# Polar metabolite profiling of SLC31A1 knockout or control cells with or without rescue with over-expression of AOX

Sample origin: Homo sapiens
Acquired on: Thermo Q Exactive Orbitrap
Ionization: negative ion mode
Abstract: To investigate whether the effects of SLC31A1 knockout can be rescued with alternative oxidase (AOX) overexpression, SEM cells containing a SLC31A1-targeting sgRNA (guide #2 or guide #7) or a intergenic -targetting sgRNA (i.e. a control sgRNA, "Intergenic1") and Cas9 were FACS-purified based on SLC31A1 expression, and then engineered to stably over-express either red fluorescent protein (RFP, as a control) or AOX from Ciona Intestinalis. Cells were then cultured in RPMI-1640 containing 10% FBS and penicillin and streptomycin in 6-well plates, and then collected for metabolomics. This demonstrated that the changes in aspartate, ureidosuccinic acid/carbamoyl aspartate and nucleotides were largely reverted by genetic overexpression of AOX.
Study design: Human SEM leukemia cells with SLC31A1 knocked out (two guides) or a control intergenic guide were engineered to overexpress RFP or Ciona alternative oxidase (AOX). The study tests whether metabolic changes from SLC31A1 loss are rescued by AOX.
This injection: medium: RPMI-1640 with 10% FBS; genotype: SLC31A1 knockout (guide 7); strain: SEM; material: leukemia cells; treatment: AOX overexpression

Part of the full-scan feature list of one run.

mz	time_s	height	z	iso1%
610.037	674	8.0e4	-	-
154.003	674	1.8e5	-	-
337.049	674	1.7e5	-	-
87.045	674	1.1e5	-	-
170.010	674	9.8e4	-	-
154.048	674	8.9e4	-	-
365.037	676	2.4e5	1	18
168.981	676	1.7e5	-	-
249.062	676	9.5e4	-	-
285.026	677	8.4e5	1	11
305.052	677	5.0e5	-	-
483.044	677	4.6e5	-	-
100.988	677	2.5e5	-	-
295.068	677	2.4e5	-	-
291.053	677	1.6e5	-	-
482.047	677	1.2e5	-	-
495.044	677	1.1e5	-	-
336.026	677	1.0e5	-	-
411.079	677	9.8e4	-	-
440.999	677	8.7e4	-	-
149.046	677	8.2e4	-	-
257.031	677	8.0e4	-	-
193.036	679	4.2e5	-	-
198.986	679	2.8e5	-	-
197.977	679	2.7e5	-	-
237.026	679	1.2e5	-	-
188.020	679	8.7e4	-	-
371.539	679	7.7e4	-	-
439.034	680	2.0e5	-	-
353.054	680	7.9e4	-	-
100.988	680	7.2e5	-	-
424.043	680	7.1e5	-	-
337.023	680	4.1e5	-	-
108.004	680	4.0e5	-	-
71.014	680	2.2e5	-	-
88.984	680	1.8e5	-	-
127.999	680	1.5e5	-	-
381.079	680	1.3e5	-	-
439.054	680	1.1e5	-	-
250.950	680	9.8e4	-	-
247.008	680	9.7e4	-	-
269.041	680	9.6e4	-	-
643.121	680	8.2e4	-	-
497.060	680	7.7e4	-	-
273.062	680	7.7e4	-	-
381.049	681	1.0e6	1	14
485.060	681	3.3e5	-	-
409.100	682	1.4e6	1	18
87.009	682	9.2e5	-	-
362.085	682	4.8e5	-	-
426.042	682	3.4e5	-	-
245.031	682	2.8e5	-	-
417.053	682	2.2e5	-	-
338.967	682	1.6e5	-	-
179.020	682	1.0e5	-	-
164.984	682	9.7e4	-	-
165.031	682	8.9e4	-	-
328.928	682	8.3e4	-	-
419.068	682	7.7e4	-	-
465.070	682	7.6e4	-	-
223.046	682	7.4e4	-	-
144.031	682	7.4e4	-	-
306.000	683	7.3e4	-	-
426.058	683	5.7e5	-	-
301.021	683	3.4e5	1	13
345.059	683	2.7e5	-	-
215.057	683	1.9e5	-	-
201.041	683	1.5e5	-	-
467.086	683	1.4e5	-	-
320.995	683	1.1e5	-	-
241.036	683	1.1e5	-	-
408.047	683	1.1e5	-	-
84.009	683	9.6e4	-	-
419.047	683	7.7e4	-	-
298.917	685	1.6e6	-	-
306.016	685	1.4e6	-	-
304.996	685	1.2e6	-	-
88.985	685	6.2e5	-	-
128.968	685	5.4e5	-	-
263.022	685	5.1e5	1	3
322.971	685	4.6e5	1	10
233.011	685	4.3e5	-	-
441.051	685	4.0e5	1	12
365.018	685	3.1e5	1	11
304.000	685	3.1e5	-	-
340.983	685	2.9e5	-	-
88.966	685	2.9e5	-	-
261.006	685	2.6e5	-	-
380.053	685	2.6e5	-	-
165.033	685	2.5e5	-	-
245.011	685	2.2e5	-	-
235.027	685	2.2e5	-	-
221.939	685	2.1e5	-	-
204.980	685	2.0e5	-	-
418.960	685	1.9e5	-	-
299.917	685	1.9e5	-	-
161.027	685	1.8e5	-	-
443.014	685	1.7e5	-	-
399.058	685	1.7e5	-	-
165.035	685	1.6e5	-	-
410.991	685	1.5e5	1	24
273.006	685	1.4e5	-	-
226.932	685	1.4e5	-	-
393.048	685	1.3e5	-	-
262.026	685	1.1e5	-	-
78.959	685	1.1e5	-	-
300.914	685	1.1e5	-	-
461.094	685	9.8e4	-	-
170.995	685	9.4e4	-	-
153.019	685	8.6e4	-	-
323.007	685	8.3e4	-	-
140.035	685	8.3e4	-	-
289.001	685	7.6e4	-	-
673.075	685	7.4e4	-	-
651.078	685	7.3e4	1	60
290.948	686	3.4e5	1	21
200.953	686	2.2e5	-	-
165.048	686	2.1e5	-	-
202.942	686	1.8e5	-	-
126.020	686	1.6e5	-	-
119.035	686	1.4e5	-	-
148.033	686	1.2e5	-	-
114.056	686	1.0e5	-	-
201.052	686	9.9e4	-	-
157.014	686	9.1e4	-	-
165.097	686	8.9e4	-	-
149.955	686	8.5e4	-	-
151.051	686	8.3e4	-	-
152.036	686	7.4e4	-	-
88.986	688	4.6e5	-	-
265.020	688	3.2e5	-	-
89.010	688	3.2e5	-	-
321.009	688	3.0e5	-	-
88.965	688	2.5e5	-	-
154.003	688	2.2e5	-	-
222.937	688	2.1e5	-	-
277.018	688	1.4e5	-	-
139.004	688	9.9e4	-	-
130.966	688	8.8e4	-	-
110.970	689	3.7e5	-	-
200.966	689	2.3e5	-	-
364.053	689	2.2e5	-	-
254.992	689	1.8e5	-	-
257.982	689	1.1e5	-	-
88.993	689	9.8e4	-	-
307.030	689	8.4e4	-	-
129.969	689	7.9e4	-	-
87.009	691	7.7e5	-	-
88.991	691	4.7e5	-	-
132.995	691	3.3e5	-	-
186.965	691	1.6e5	-	-
197.913	691	1.1e5	-	-
269.015	691	1.1e5	-	-
292.068	691	9.8e4	-	-
538.085	691	9.4e4	-	-
166.975	691	8.6e4	-	-
185.009	691	7.3e4	-	-
89.024	692	1.2e6	-	-
203.020	692	1.0e6	1	9
204.999	692	5.9e5	-	-
409.044	692	4.2e5	1	14
210.973	692	2.9e5	-	-
197.996	692	2.9e5	-	-
155.035	692	1.9e5	-	-
89.011	692	1.6e5	-	-
222.944	692	1.1e5	-	-
335.063	694	4.7e5	1	17
336.058	694	2.4e5	-	-
588.077	694	1.6e5	1	30
198.061	694	1.2e5	-	-
305.063	694	1.2e5	-	-
235.010	694	1.2e5	-	-
165.067	694	1.0e5	-	-
225.538	694	9.9e4	-	-
159.030	694	8.0e4	-	-
246.062	694	7.5e4	-	-
88.991	695	2.5e5	-	-
172.958	695	9.6e4	-	-
276.073	695	8.2e4	-	-
154.048	695	7.9e4	-	-
231.051	697	1.0e5	-	-
87.009	697	6.2e5	-	-
452.083	697	2.0e5	-	-
187.025	697	1.9e5	-	-
471.100	697	1.3e5	1	15
272.041	697	1.3e5	-	-
611.151	697	1.2e5	1	42
397.042	697	8.9e4	-	-
617.157	698	3.1e5	1	25
129.019	699	1.5e6	-	-
308.073	699	9.9e4	-	-
363.094	700	2.1e5	-	-
611.114	700	1.0e5	-	-
425.095	700	4.4e5	1	24
308.979	700	4.4e5	-	-
231.015	700	2.5e5	-	-
142.015	700	2.3e5	-	-
288.950	700	1.7e5	-	-
174.041	700	9.4e4	-	-
96.960	702	1.6e6	-	-
